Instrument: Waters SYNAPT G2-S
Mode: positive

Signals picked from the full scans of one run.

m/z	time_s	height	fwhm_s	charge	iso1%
836.4528	534	2.1e3	46	-	-
704.3729	534	2.1e3	18	-	-
750.4135	539	2.1e3	23	-	-
842.4371	539	2.0e3	18	-	-
778.4094	539	1.7e3	30	-	-
784.4354	548	2.1e3	30	-	-
760.4381	548	1.8e3	21	-	-
811.5837	548	1.8e3	51	-	-
774.4491	560	2.1e3	35	-	-
811.6608	564	2.0e3	69	-	-
824.4635	564	1.6e3	30	-	-
772.4341	564	1.5e3	60	-	-
763.5910	564	1.5e3	25	-	-
714.5012	564	1.4e3	18	-	-
264.2682	564	1.3e3	60	-	-
601.5147	569	1.9e3	119	-	-
282.2785	569	1.6e3	26	-	-
760.4734	569	1.6e3	30	-	-
385.3311	569	1.5e3	64	-	-
759.6326	573	1.5e3	114	-	-
762.4995	578	1.6e3	60	-	-
825.6176	578	1.3e3	38	-	-
279.0927	581	2.1e3	85	-	-
752.4429	581	2.1e3	21	-	-
171.1491	581	2.0e3	265	-	-
739.5054	581	1.9e3	85	-	-
772.5193	581	1.7e3	46	-	-
817.5515	581	1.5e3	30	-	-
763.4617	581	1.3e3	50	-	-
413.2643	585	1.8e3	51	-	-
782.5058	590	2.0e3	14	-	-
121.1012	590	2.0e3	35	-	-
796.4718	590	1.8e3	34	-	-
806.5063	590	1.7e3	47	1	51
780.4650	593	1.7e3	25	-	-
748.4588	593	1.4e3	17	-	-
171.0998	593	8.6e2	29	-	-
706.5356	598	1.8e3	17	-	-
848.5676	602	1.5e3	15	-	-
758.6887	602	1.3e3	24	-	-
759.9063	602	1.1e3	29	-	-
761.1527	602	5.5e2	29	-	-
759.3721	602	5.3e2	24	-	-
760.1782	607	1.3e3	15	-	-
758.8973	607	9.3e2	15	-	-
759.9745	607	8.2e2	20	-	-
760.0023	607	7.9e2	25	-	-
778.4785	607	7.2e2	52	-	-
832.5303	607	5.4e2	53	-	-
759.4474	607	4.7e2	33	3	94
759.7271	607	4.1e2	32	-	-
770.0578	610	1.3e3	29	-	-
758.4929	610	8.8e2	40	1	71
759.4208	610	7.2e2	20	-	-
758.8017	610	6.3e2	20	2	93
760.1469	610	6.3e2	44	-	-
747.4801	610	5.2e2	35	-	-
795.5543	610	4.7e2	62	-	-
799.5182	614	2.1e3	28	-	-
760.0583	614	9.4e2	17	-	-
814.5323	614	7.8e2	37	-	-
725.5520	619	1.8e3	25	-	-
714.4704	619	1.6e3	13	-	-
781.6007	619	1.5e3	20	-	-
602.3411	619	1.0e3	21	-	-
813.5486	619	1.0e3	40	-	-
800.5446	619	8.9e2	48	-	-
760.0293	619	7.4e2	37	-	-
759.8820	619	7.3e2	24	-	-
834.5060	619	6.4e2	40	-	-
194.1171	619	6.4e2	37	-	-
837.4971	619	4.9e2	28	-	-
806.4995	619	4.9e2	80	-	-
787.4943	619	4.8e2	41	-	-
703.5735	622	1.8e3	32	1	52
845.5122	622	1.4e3	29	-	-
826.4931	622	1.1e3	28	1	33
734.5686	622	9.2e2	24	-	-
759.6403	622	7.7e2	24	-	-
750.6731	622	5.5e2	40	-	-
822.5971	622	4.9e2	37	-	-
727.5616	627	9.2e2	21	-	-
625.5108	627	8.4e2	13	-	-
758.5060	627	7.4e2	17	-	-
778.4632	627	4.7e2	41	-	-
157.0833	627	3.7e2	113	-	-
192.1380	627	3.3e2	33	-	-
789.5232	631	1.5e3	65	-	-
836.4797	631	1.5e3	21	-	-
136.0216	631	4.6e2	194	-	-
311.2550	631	4.3e2	60	-	-
332.3300	635	5.8e2	73	-	-
162.1122	635	4.3e2	41	-	-
772.5257	635	4.3e2	28	-	-
812.4736	635	4.1e2	20	-	-
756.5329	635	3.8e2	48	-	-
751.6713	635	2.8e2	37	-	-
823.5338	639	1.8e3	32	-	-
833.5799	639	1.7e3	32	-	-
801.5345	639	5.9e2	37	-	-
